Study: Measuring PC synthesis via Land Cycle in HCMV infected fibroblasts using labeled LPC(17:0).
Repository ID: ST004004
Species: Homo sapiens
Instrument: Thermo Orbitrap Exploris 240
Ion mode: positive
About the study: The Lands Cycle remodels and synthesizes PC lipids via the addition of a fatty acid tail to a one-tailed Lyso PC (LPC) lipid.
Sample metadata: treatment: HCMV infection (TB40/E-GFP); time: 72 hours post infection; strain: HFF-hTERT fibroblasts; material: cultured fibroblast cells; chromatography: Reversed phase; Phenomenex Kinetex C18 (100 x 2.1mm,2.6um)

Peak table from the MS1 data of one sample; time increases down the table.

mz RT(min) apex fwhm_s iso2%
992.7505 12.44 3.6e5 7 -
404.2068 12.44 2.9e5 589 -
863.7872 12.44 1.7e5 6 -
419.2622 12.44 1.7e5 25 -
644.5731 12.44 1.7e5 12 -
586.4523 12.44 1.4e5 16 -
969.7353 12.44 1.4e5 3 -
613.1824 12.44 1.0e5 9 -
965.7304 12.45 4.9e5 5 38
656.6338 12.45 3.8e5 4 -
1043.7464 12.45 3.4e5 6 -
688.6452 12.45 3.1e5 21 -
1749.5858 12.45 3.1e5 6 -
1111.7338 12.45 2.3e5 5 -
1327.0973 12.45 2.1e5 9 -
485.2727 12.45 2.0e5 11 -
849.7736 12.45 1.7e5 9 -
440.3582 12.45 1.6e5 6 -
484.3842 12.45 1.5e5 23 -
396.3321 12.45 1.2e5 10 -
1754.5446 12.46 2.1e5 3 -
761.2205 12.46 1.6e5 67 -
680.4800 12.46 1.5e5 4 -
952.8342 12.49 6.0e5 6 -
925.7498 12.49 3.8e5 7 -
1303.0977 12.49 3.7e5 6 60
1425.2058 12.49 2.7e5 5 -
601.5198 12.49 2.6e5 6 -
1751.5933 12.49 2.6e5 6 -
1584.3885 12.49 1.9e5 4 -
671.6201 12.49 1.8e5 7 -
1424.1943 12.49 1.8e5 8 -
1346.0688 12.49 1.3e5 9 -
1853.5536 12.49 1.2e5 4 -
790.5585 12.49 1.1e5 4 -
869.7559 12.50 9.7e5 5 -
1341.1129 12.50 9.4e5 13 68
1339.0983 12.50 7.8e5 13 -
1401.2087 12.50 7.4e5 6 -
1315.0986 12.50 5.0e5 9 -
1387.1913 12.50 3.7e5 6 -
1373.1791 12.50 2.7e5 3 -
940.8320 12.50 2.6e5 5 -
1854.5587 12.50 2.6e5 3 -
1427.2169 12.50 2.3e5 3 -
764.7289 12.50 2.0e5 4 -
1326.0903 12.50 1.9e5 7 -
736.6970 12.50 1.9e5 3 -
700.6539 12.50 1.7e5 11 -
616.4632 12.50 1.5e5 8 -
825.7729 12.50 1.5e5 5 -
1344.0558 12.50 1.3e5 8 -
355.0703 12.50 1.3e5 2 -
1338.0883 12.50 1.3e5 4 -
1361.1720 12.50 1.2e5 3 -
699.6051 12.51 7.5e5 5 14
383.3674 12.52 3.1e5 7 -
999.9139 12.53 5.4e5 8 -
1038.8481 12.53 3.6e5 8 34
661.5892 12.53 3.5e5 9 -
1010.8171 12.53 2.1e5 9 -
741.7317 12.53 1.4e5 7 -
766.7436 12.54 3.6e5 9 20
971.8828 12.54 2.8e5 9 -
688.6085 12.54 2.0e5 9 -
949.7621 12.54 1.6e5 9 -
867.8202 12.55 4.5e5 6 -
911.7461 12.56 1.6e5 4 -
1011.8194 12.57 1.3e5 13 -
946.7865 12.57 1.1e5 9 -
998.9107 12.58 7.2e5 8 -
770.6808 12.58 4.4e5 6 19
970.8796 12.58 4.1e5 8 -
1688.5745 12.58 1.6e5 3 -
926.7479 12.58 1.5e5 4 -
868.8232 12.58 1.4e5 6 -
670.6495 12.58 1.3e5 6 -
682.6499 12.60 5.5e5 9 15
908.8633 12.60 4.8e5 8 30
687.6051 12.60 4.0e5 9 -
873.7311 12.60 3.4e5 4 20
551.5032 12.60 1.3e5 7 -
925.8899 12.61 9.7e4 4 -
676.6082 12.61 9.5e4 6 -
725.6208 12.63 2.1e5 6 -
1000.9249 12.64 6.3e5 7 -
1322.0706 12.64 3.9e5 16 -
804.7587 12.64 3.9e5 4 -
921.7893 12.64 1.9e5 4 -
720.6656 12.65 8.0e5 5 15
1325.0871 12.65 2.4e5 28 -
1714.5870 12.65 1.5e5 4 -
1019.7461 12.65 1.3e5 5 -
1402.2121 12.66 8.6e5 4 76
1387.1915 12.66 4.9e5 4 91
579.5350 12.66 4.4e5 6 -
577.5192 12.66 4.3e5 5 -
1365.1151 12.66 2.1e5 13 -
941.7323 12.66 2.0e5 6 37
1829.5485 12.66 1.9e5 4 -
1400.1947 12.66 1.9e5 5 -
426.3660 12.66 1.6e5 105 -
1259.9602 12.66 1.6e5 5 -
1274.0521 12.66 1.6e5 5 -
1294.1185 12.66 1.5e5 11 -
1361.1730 12.66 1.3e5 8 -
1087.7372 12.66 1.2e5 3 -
1834.5078 12.66 1.2e5 4 -
1399.1932 12.66 1.2e5 13 -
1449.1968 12.66 1.1e5 18 -
462.1468 12.66 9.9e4 11 -
1020.7539 12.67 1.5e5 2 -
1354.1189 12.67 9.8e4 4 -
951.7606 12.70 5.5e5 5 27
700.2536 12.70 9.8e4 59 -
397.3829 12.71 4.9e5 6 -
1324.0828 12.72 3.8e5 18 -
780.7594 12.72 2.2e5 5 -
1038.9423 12.73 6.3e5 5 34
1765.6158 12.73 3.9e5 3 72
959.8041 12.73 2.7e5 4 -
701.6206 12.73 2.7e5 5 -
1770.5694 12.73 2.0e5 3 84
1366.1193 12.73 1.9e5 11 -
708.6656 12.73 1.3e5 4 -
1537.3938 12.73 1.3e5 4 -
1024.9272 12.73 1.3e5 4 -
339.3451 12.73 1.2e5 550 -
221.1172 12.73 1.0e5 30 -
420.3191 12.73 9.7e4 23 -
630.4787 12.74 1.1e5 28 -
1373.0902 12.74 1.1e5 14 -
833.2411 12.76 1.2e5 27 -
1791.6311 12.77 6.4e5 4 93
977.7754 12.77 6.2e5 5 29
1562.4042 12.77 5.7e5 4 62
605.5505 12.77 5.0e5 10 -
746.6814 12.77 2.9e5 6 -
994.7642 12.77 1.8e5 6 -
279.1590 12.77 1.7e5 568 -
358.3680 12.77 9.6e4 16 -
925.7611 12.78 9.0e5 6 30
1367.1303 12.78 6.4e5 11 -
1796.5849 12.78 4.6e5 4 74
1323.2657 12.78 4.2e5 4 56
740.7269 12.78 3.1e5 3 -
967.7445 12.78 2.4e5 5 -
712.6956 12.78 2.4e5 5 -
810.7895 12.78 2.2e5 4 -
1328.2237 12.78 2.2e5 4 56
981.8671 12.78 1.6e5 15 -
1557.4461 12.78 1.5e5 3 56
1329.1144 12.78 1.2e5 14 -
1285.9779 12.78 1.2e5 4 -
662.6081 12.78 1.2e5 13 -
865.8063 12.78 9.8e4 6 -
1369.1440 12.79 8.6e5 16 -
951.9107 12.79 7.6e5 12 -
1343.1301 12.79 6.9e5 18 -
942.8492 12.79 6.2e5 6 -
1331.1293 12.79 3.4e5 21 -
603.5345 12.79 3.1e5 6 -
871.7749 12.79 2.5e5 5 -
453.3939 12.79 1.9e5 27 -
1452.2283 12.79 1.9e5 10 -
1027.9442 12.79 1.5e5 7 -
1045.7619 12.79 1.3e5 6 -
514.3947 12.79 1.0e5 16 -
371.3156 12.79 9.7e4 21 -
1588.4218 12.80 1.5e5 4 -
699.2557 12.80 1.4e5 30 -
830.7749 12.80 1.3e5 7 -
1368.1341 12.81 5.6e5 17 -
1349.2807 12.81 2.6e5 4 -
1354.2359 12.81 1.9e5 3 -
1344.1340 12.82 6.0e5 21 -
1026.9409 12.82 1.6e5 8 -
341.2687 12.82 9.9e4 120 -
766.7433 12.83 3.3e5 4 -
738.7121 12.83 2.6e5 4 -
1375.2960 12.83 1.6e5 3 -
1451.2229 12.83 1.3e5 12 -
1374.1002 12.83 1.3e5 11 -
972.8952 12.84 7.7e5 6 -
971.7889 12.84 5.7e5 16 -
1055.8827 12.84 4.0e5 13 -
975.7407 12.84 3.1e5 11 -
980.8636 12.84 2.4e5 14 -
951.7773 12.84 2.2e5 6 30
1348.0877 12.84 1.4e5 21 -
1454.2431 12.84 1.2e5 16 -
1372.0854 12.84 1.1e5 20 -
717.5941 12.84 1.1e5 4 -
1040.8634 12.84 1.1e5 15 -
752.7285 12.84 1.0e5 4 -
836.8066 12.85 3.8e5 4 -
920.9010 12.85 1.3e5 6 -
841.7620 12.85 1.0e5 4 -
881.7573 12.85 9.5e4 9 -
913.7674 12.87 1.1e5 15 -
